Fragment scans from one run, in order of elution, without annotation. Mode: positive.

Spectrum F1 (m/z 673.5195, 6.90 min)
mz: [324.286, 332.218, 333.220, 334.230, 336.249, 337.257, 364.281, 365.278, 370.213, 371.209]
intensity: [143, 999, 177, 105, 375, 101, 762, 259, 178, 164]

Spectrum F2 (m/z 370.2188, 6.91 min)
mz: [105.064, 150.991, 192.097, 221.149, 259.129, 299.251, 327.096, 334.235, 336.219, 343.232]
intensity: [169, 155, 286, 999, 172, 180, 155, 428, 152, 185]

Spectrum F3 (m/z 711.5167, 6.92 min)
mz: [249.181, 336.253, 346.277, 364.282, 365.283, 366.287, 370.212, 371.216, 372.208, 373.209]
intensity: [21, 42, 16, 999, 238, 46, 209, 32, 48, 24]

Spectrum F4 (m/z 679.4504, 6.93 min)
mz: [330.225, 332.219, 333.218, 336.250, 337.253, 364.281, 365.285, 370.212, 371.214, 372.211]
intensity: [145, 999, 120, 827, 192, 342, 126, 740, 164, 154]

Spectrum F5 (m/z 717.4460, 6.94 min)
mz: [221.151, 297.129, 364.284, 365.289, 366.289, 367.276, 370.213, 371.215, 372.209, 373.212]
intensity: [30, 18, 70, 63, 22, 24, 999, 221, 252, 88]

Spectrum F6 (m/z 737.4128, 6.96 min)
mz: [218.100, 294.704, 334.238, 364.284, 365.288, 366.105, 366.254, 391.216, 396.115, 397.117]
intensity: [162, 82, 77, 999, 308, 106, 82, 86, 127, 98]

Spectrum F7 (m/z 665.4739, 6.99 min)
mz: [221.152, 318.240, 319.245, 320.251, 364.283, 366.257, 367.255, 370.214, 371.216, 372.211]
intensity: [60, 999, 188, 69, 60, 30, 35, 231, 51, 79]

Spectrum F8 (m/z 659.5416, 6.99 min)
mz: [221.154, 309.208, 318.240, 319.244, 364.281, 365.288, 370.211, 371.212, 372.210, 373.210]
intensity: [86, 191, 999, 258, 900, 209, 373, 79, 65, 69]

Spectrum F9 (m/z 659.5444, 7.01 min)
mz: [182.032, 318.241, 319.247, 321.179, 337.289, 361.234, 364.283, 365.283, 370.207, 457.164]
intensity: [60, 988, 87, 81, 61, 59, 999, 205, 111, 71]

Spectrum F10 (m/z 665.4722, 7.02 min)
mz: [296.249, 318.238, 319.245, 334.237, 352.195, 366.298, 370.210, 371.213, 372.209, 373.212]
intensity: [63, 999, 240, 56, 54, 79, 322, 139, 228, 91]

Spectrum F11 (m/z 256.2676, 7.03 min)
mz: [128.017, 128.059, 139.107, 188.064, 200.200, 205.084, 220.891, 238.976, 254.178, 256.264]
intensity: [59, 58, 93, 65, 205, 71, 65, 74, 63, 999]

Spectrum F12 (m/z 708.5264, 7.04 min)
mz: [301.140, 318.240, 319.245, 320.245, 364.280, 409.259, 413.263, 414.273, 415.261, 416.173]
intensity: [150, 639, 265, 128, 120, 146, 999, 278, 166, 148]

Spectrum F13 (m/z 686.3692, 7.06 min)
mz: [128.951, 296.255, 318.241, 319.239, 368.385, 389.230, 390.235, 391.106, 393.297, 531.788]
intensity: [90, 283, 999, 285, 95, 450, 149, 706, 97, 92]

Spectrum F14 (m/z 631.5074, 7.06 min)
mz: [237.778, 296.258, 318.241, 319.234, 328.333, 332.220, 334.227, 336.250, 337.254, 338.261]
intensity: [60, 173, 355, 85, 64, 63, 324, 999, 207, 84]

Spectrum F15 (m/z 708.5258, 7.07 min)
mz: [236.739, 301.129, 318.238, 319.242, 364.280, 410.245, 413.264, 414.155, 414.271, 415.269]
intensity: [98, 106, 199, 214, 113, 120, 999, 156, 343, 123]

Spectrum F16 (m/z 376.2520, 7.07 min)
mz: [92.062, 172.116, 296.264, 318.241, 318.338, 319.238, 335.173, 362.306, 374.212, 374.251]
intensity: [91, 164, 242, 999, 96, 201, 89, 120, 89, 408]

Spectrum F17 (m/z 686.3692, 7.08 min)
mz: [296.257, 318.242, 319.247, 336.251, 370.222, 389.233, 390.233, 391.107, 392.111, 393.117]
intensity: [187, 999, 157, 322, 187, 468, 161, 875, 178, 174]

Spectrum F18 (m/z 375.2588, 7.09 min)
mz: [167.899, 172.114, 185.879, 226.044, 275.100, 296.257, 310.136, 318.242, 319.244, 373.220]
intensity: [72, 173, 86, 72, 117, 116, 74, 999, 83, 136]

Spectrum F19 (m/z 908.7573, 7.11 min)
mz: [209.829, 231.131, 318.241, 319.127, 319.244, 320.246, 336.252, 613.492, 614.495, 615.494]
intensity: [19, 18, 999, 21, 107, 32, 35, 348, 134, 36]

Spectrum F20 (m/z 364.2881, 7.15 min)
mz: [102.920, 123.119, 142.814, 158.964, 201.149, 226.216, 297.180, 346.318, 361.231, 362.233]
intensity: [398, 368, 383, 406, 360, 368, 646, 368, 390, 999]

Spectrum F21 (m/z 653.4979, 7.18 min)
mz: [168.103, 196.094, 227.785, 318.241, 319.243, 320.255, 357.297, 358.234, 359.227, 364.273]
intensity: [86, 999, 81, 597, 217, 362, 110, 759, 169, 88]

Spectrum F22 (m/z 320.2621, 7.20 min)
mz: [124.020, 166.088, 207.259, 231.814, 277.730, 291.169, 291.825, 299.263, 307.283, 318.241]
intensity: [31, 28, 27, 26, 27, 27, 28, 31, 26, 999]

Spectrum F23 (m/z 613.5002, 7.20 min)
mz: [318.241, 319.243, 320.257, 321.260, 322.258, 336.259]
intensity: [999, 148, 754, 106, 15, 12]

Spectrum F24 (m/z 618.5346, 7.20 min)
mz: [318.240, 319.244, 320.096, 320.257, 321.260, 322.262]
intensity: [242, 72, 11, 999, 209, 43]

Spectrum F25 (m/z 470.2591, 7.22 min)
mz: [133.103, 173.088, 201.972, 205.125, 320.251, 353.047, 359.193, 451.319, 467.425, 467.525]
intensity: [320, 287, 366, 999, 483, 340, 300, 405, 313, 340]

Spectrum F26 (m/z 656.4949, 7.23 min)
mz: [196.093, 198.099, 318.239, 319.238, 320.255, 358.234, 359.220, 360.224, 361.235, 364.280]
intensity: [268, 113, 623, 155, 415, 163, 999, 185, 158, 390]

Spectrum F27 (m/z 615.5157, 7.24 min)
mz: [318.241, 319.244, 320.257, 321.260, 322.266, 613.496]
intensity: [999, 216, 904, 185, 18, 16]

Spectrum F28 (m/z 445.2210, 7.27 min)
mz: [159.122, 319.255, 340.144, 340.217, 341.152, 367.192, 379.342, 380.296, 390.167, 443.225]
intensity: [66, 67, 999, 66, 220, 68, 66, 73, 68, 114]

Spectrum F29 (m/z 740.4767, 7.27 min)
mz: [318.240, 319.240, 320.253, 340.146, 341.148, 350.272, 425.227, 445.216, 446.214, 447.254]
intensity: [597, 175, 98, 999, 353, 100, 98, 383, 195, 97]

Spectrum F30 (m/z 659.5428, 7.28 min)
mz: [240.209, 318.241, 319.240, 361.173, 361.238, 362.262, 364.284, 365.279, 445.222, 521.154]
intensity: [97, 299, 130, 97, 113, 107, 999, 202, 123, 95]

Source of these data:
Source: Cyanobacteria
Instrument: maXis
Method: maXis instrument
Data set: Cyanobacterial collection Plate31
Keywords: cyanobacteria
